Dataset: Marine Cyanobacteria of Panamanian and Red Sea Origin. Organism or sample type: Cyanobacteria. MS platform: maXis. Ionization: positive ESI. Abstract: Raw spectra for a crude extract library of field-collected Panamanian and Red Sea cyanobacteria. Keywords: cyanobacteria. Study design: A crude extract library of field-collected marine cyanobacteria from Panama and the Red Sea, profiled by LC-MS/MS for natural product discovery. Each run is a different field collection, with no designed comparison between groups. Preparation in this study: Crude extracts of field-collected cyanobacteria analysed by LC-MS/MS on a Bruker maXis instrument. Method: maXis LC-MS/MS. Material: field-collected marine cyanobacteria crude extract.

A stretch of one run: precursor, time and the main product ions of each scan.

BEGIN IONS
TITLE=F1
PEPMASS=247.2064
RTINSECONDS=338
115.0203 6
130.0794 5
134.0742 7
135.0832 15
135.1161 5
136.0888 19
137.0934 8
141.0694 6
149.0993 11
159.0256 6
159.1069 7
160.1255 5
168.0948 8
168.1360 6
217.1526 6
229.1559 6
231.1763 6
237.1381 6
245.0966 5
245.1095 5
245.1517 5
247.2058 100
END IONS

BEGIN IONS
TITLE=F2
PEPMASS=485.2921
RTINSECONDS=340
158.0815 16
159.1170 15
198.1109 16
199.1435 14
202.1708 15
227.1431 18
319.2401 46
337.2529 56
338.2533 17
412.2842 80
413.2730 36
414.2645 15
430.2939 72
431.3035 29
448.3097 28
449.3081 30
466.3138 100
467.3194 30
468.3214 14
470.2864 26
474.2579 21
485.2905 21
END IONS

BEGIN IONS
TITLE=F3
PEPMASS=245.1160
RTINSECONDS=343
109.0684 5
132.9912 4
133.0942 5
136.0894 5
157.0904 6
161.0976 5
163.1126 4
186.0938 5
202.1616 5
203.1451 6
225.1246 6
243.1017 4
243.1338 4
243.1820 6
243.2091 4
245.1157 100
END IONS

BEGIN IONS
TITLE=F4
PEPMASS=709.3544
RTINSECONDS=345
107.0480 20
149.0595 32
163.1121 35
261.0795 19
279.0913 47
297.0988 31
357.0902 40
375.1019 81
393.1116 100
463.1335 19
483.2017 27
484.2047 25
487.1971 21
505.1447 48
506.1418 19
523.1525 24
541.1630 80
597.2253 62
598.2322 21
653.2864 78
654.2966 28
709.3493 39
END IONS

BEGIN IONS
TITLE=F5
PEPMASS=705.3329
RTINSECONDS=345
163.1084 10
261.0789 38
279.0894 36
297.1016 35
298.0987 9
315.1096 8
357.0923 14
375.0999 28
376.1050 8
393.1079 22
394.1161 11
413.1480 9
431.1624 9
463.1313 12
483.2047 100
484.2104 26
485.2052 8
505.1408 16
541.1620 36
597.2260 17
653.2879 30
654.3052 8
END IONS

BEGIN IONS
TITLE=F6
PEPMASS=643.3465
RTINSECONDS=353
143.1249 3
149.0607 3
277.1061 5
297.1009 3
311.1851 4
325.1596 2
332.1955 4
333.1676 100
333.6931 4
334.1712 16
334.6529 4
335.1767 8
337.1042 26
359.0619 4
561.3347 4
END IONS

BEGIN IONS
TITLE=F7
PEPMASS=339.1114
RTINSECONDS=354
91.0538 7
133.1020 5
153.0900 6
169.0994 7
193.0861 8
221.0728 9
277.1747 6
281.0026 5
293.1762 7
321.1613 5
336.3541 7
337.1034 100
337.1549 12
337.1985 32
339.1163 7
END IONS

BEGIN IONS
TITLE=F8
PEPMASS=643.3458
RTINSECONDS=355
149.0584 4
311.1792 3
315.1238 3
331.1494 3
331.1948 4
333.1672 100
334.1699 26
335.1783 6
336.1919 4
337.1045 29
337.1974 4
338.1000 3
349.1317 4
391.2069 4
END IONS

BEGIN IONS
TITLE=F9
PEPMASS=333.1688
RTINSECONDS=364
105.0337 7
131.0833 2
149.0598 15
184.0838 4
185.1274 3
186.1620 3
205.0833 3
220.1074 5
221.1143 4
239.1268 5
240.1365 3
250.1904 2
256.3167 3
267.1877 2
277.1043 2
295.1847 3
296.1884 3
308.9000 4
317.2750 2
331.1880 5
331.2657 3
333.1680 100
END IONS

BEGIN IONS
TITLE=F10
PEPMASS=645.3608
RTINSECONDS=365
149.0602 2
203.0768 2
267.1965 3
273.8218 2
291.1174 2
295.1933 4
296.1902 2
297.0940 3
317.1696 2
330.2340 3
331.1473 2
333.1666 93
333.2647 2
334.1701 21
335.1839 100
336.1859 16
337.1050 42
337.1814 4
338.1076 8
339.1106 2
351.1619 3
643.3313 2
END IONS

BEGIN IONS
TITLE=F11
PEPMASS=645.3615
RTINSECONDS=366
133.0264 4
220.1025 4
222.1240 4
239.1202 3
241.1561 4
267.1953 5
277.1055 3
295.1920 4
328.1312 3
331.1528 3
331.1900 4
332.2589 3
333.1665 100
334.1723 23
335.1828 91
336.1845 36
337.1062 55
338.1080 5
339.1040 5
630.3238 4
631.3433 5
642.8583 4
END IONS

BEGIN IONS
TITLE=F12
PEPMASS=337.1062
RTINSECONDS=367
162.1078 3
233.1930 3
245.0539 3
277.1405 2
293.1770 5
317.1746 3
325.6913 3
335.1823 35
335.2922 8
337.1045 100
END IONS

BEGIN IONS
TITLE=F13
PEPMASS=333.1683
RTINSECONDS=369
105.0318 7
149.0606 32
151.0721 11
152.0638 7
262.1380 7
301.1463 6
306.1003 8
308.6981 7
315.1627 5
331.1511 8
331.1871 13
331.2597 13
333.1660 100
END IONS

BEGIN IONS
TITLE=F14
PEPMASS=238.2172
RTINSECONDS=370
97.1025 4
98.9792 5
108.0894 4
110.0606 4
112.0765 7
122.0957 5
122.9838 4
123.0998 4
124.0805 6
126.0894 10
136.1154 3
137.0279 4
163.0726 6
174.9861 4
186.8737 4
196.2049 6
206.1897 8
209.0532 6
219.1323 4
221.1558 5
236.2049 9
238.2174 100
END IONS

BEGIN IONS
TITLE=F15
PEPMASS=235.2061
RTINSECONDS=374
121.1016 13
122.0748 13
122.0960 14
123.0775 16
126.0903 9
135.0896 9
143.0929 8
149.0938 13
150.1326 14
159.1136 11
162.0648 10
163.1147 9
172.1025 9
175.1081 13
176.1412 9
178.0946 9
178.1556 9
179.1038 12
212.2620 9
220.2120 11
233.1544 11
235.2052 100
END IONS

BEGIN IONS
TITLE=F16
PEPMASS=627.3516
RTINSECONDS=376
255.1258 5
277.1036 4
297.0865 4
314.0570 6
315.1573 7
317.1382 13
317.1807 9
318.1733 6
319.1897 9
319.2294 6
321.1720 6
321.1990 7
333.1667 100
334.0751 4
334.1712 35
335.1809 4
349.1562 4
356.1589 5
367.1501 5
385.1552 5
527.2595 4
556.2533 4
END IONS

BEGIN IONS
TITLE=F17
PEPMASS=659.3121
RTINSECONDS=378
269.0938 8
293.0674 7
307.0895 9
311.0814 10
311.1880 7
333.1639 48
334.1726 8
347.1433 9
348.1913 8
349.1387 100
350.1437 17
351.1419 13
351.2168 8
367.1438 38
368.1410 7
371.1665 9
385.1521 17
465.1567 7
490.7507 7
641.2889 6
657.2746 7
659.3091 78
END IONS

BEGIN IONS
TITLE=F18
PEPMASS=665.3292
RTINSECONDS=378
232.0708 8
243.0297 9
297.0862 15
299.0864 38
299.1363 9
311.1820 8
317.1058 14
333.1679 48
334.1659 10
351.1680 12
353.1553 16
355.1502 100
356.1521 18
359.1491 8
359.2258 16
367.1343 9
476.6624 8
645.3344 18
646.3258 12
663.2443 16
663.3375 10
665.3260 25
END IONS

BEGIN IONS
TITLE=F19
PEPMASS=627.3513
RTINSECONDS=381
142.1345 5
218.9755 5
238.2279 5
301.1758 6
315.1892 6
315.2405 3
317.1360 10
319.1918 3
331.1588 4
333.1268 5
333.1670 100
334.1675 18
335.1740 7
336.1924 4
337.1038 15
338.1230 5
492.2405 5
511.2530 5
555.2745 4
625.3128 3
END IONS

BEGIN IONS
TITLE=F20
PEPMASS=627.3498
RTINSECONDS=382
269.1883 7
315.1589 17
316.1448 9
317.1215 4
317.1688 23
317.2078 5
319.1798 8
321.1698 5
332.2491 7
333.1664 100
334.1690 23
335.1833 8
337.1048 70
338.1065 14
375.1262 7
391.1142 5
526.2401 4
573.2558 4
585.2288 6
END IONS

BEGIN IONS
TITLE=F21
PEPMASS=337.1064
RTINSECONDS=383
105.0713 2
123.0014 2
135.0826 3
136.0607 4
179.1080 3
191.0674 2
205.2393 2
219.1344 3
222.1506 2
239.2235 2
293.1720 2
293.2217 2
294.1836 2
298.1187 2
315.1609 2
317.1837 2
319.1490 2
319.2840 2
334.1742 2
335.1827 10
335.2186 5
337.1043 100
END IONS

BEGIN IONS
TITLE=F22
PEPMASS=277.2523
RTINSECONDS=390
106.0357 7
119.0835 11
136.0875 9
137.0949 7
147.0802 10
149.0986 7
153.1275 7
159.1126 7
161.0940 7
164.1139 6
167.1346 6
169.0995 6
177.1287 8
219.1375 15
231.1354 8
233.1881 6
254.0610 8
260.1711 8
261.1429 9
275.1625 9
275.2369 100
277.2526 60
END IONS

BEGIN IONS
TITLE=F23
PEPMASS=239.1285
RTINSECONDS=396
96.0803 41
109.0635 55
120.0928 31
124.0753 30
126.0926 27
137.0625 37
137.0962 28
144.1364 36
145.1019 45
164.1521 30
165.0548 39
182.1559 38
206.1913 40
210.1858 44
220.2095 45
221.1187 28
223.1687 62
237.0478 33
237.1138 30
237.1473 45
237.1850 55
237.2289 100
END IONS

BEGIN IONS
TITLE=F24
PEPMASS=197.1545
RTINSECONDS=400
95.0520 10
109.0984 5
116.9771 7
121.0291 14
122.0300 4
127.0708 4
141.0896 33
142.0951 7
143.0489 6
149.0616 11
150.0611 6
153.9496 6
155.9761 8
156.0329 6
157.9989 6
167.0701 100
168.0748 15
173.1058 5
175.0738 6
177.0863 6
195.0958 6
197.1546 47
END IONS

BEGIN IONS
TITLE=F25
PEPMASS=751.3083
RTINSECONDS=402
277.2368 3
303.1227 3
337.0984 9
338.1069 3
437.1936 100
438.1960 35
439.2033 12
END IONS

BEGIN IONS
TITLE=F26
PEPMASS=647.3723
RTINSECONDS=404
238.1574 3
297.0965 4
297.1959 3
317.1732 6
331.1878 4
333.1666 26
334.1730 5
335.1823 54
336.1466 3
336.1854 11
337.1043 100
337.1871 4
337.2334 5
338.1071 18
339.1136 5
346.7337 3
357.1553 3
375.7660 3
379.1587 3
471.7596 3
529.2736 4
643.8321 3
END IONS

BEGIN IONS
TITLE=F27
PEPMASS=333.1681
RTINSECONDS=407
148.1119 10
149.0593 21
150.0626 10
151.1259 8
153.0660 8
165.0598 6
170.1122 8
176.1253 8
194.0868 9
207.2072 8
208.0583 10
229.0400 6
289.1876 6
291.1507 5
313.1817 6
315.3058 8
318.1728 8
318.2728 16
331.1536 7
333.1660 100
END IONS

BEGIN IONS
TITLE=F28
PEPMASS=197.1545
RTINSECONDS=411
95.0509 2
95.0866 3
98.9782 2
121.0282 2
127.0778 3
133.0814 2
135.0988 2
138.0692 3
141.0910 46
142.0920 8
147.0777 2
150.1245 2
157.9785 3
158.0044 5
161.0486 2
164.1424 3
165.0789 2
167.0688 3
179.0672 2
180.1440 2
195.1709 2
197.1538 100
END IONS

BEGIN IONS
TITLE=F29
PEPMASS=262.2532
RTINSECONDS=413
119.0892 4
120.0798 3
121.0892 13
122.0954 3
128.1440 3
133.0676 4
134.0928 3
135.1010 3
145.0060 4
147.1105 3
176.1504 6
187.9954 4
191.1501 3
205.1576 3
219.1338 5
260.0766 2
262.2528 100
END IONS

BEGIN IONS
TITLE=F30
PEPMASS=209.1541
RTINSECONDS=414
95.9147 4
97.0007 3
105.0316 5
106.0378 5
137.0585 5
138.0681 4
149.0956 4
151.1519 3
153.0887 11
154.0972 3
155.0830 3
166.0938 3
179.1059 7
192.1853 4
193.1247 6
193.1598 4
193.2022 4
194.1309 13
195.1342 5
207.1419 14
207.1732 14
209.1544 100
END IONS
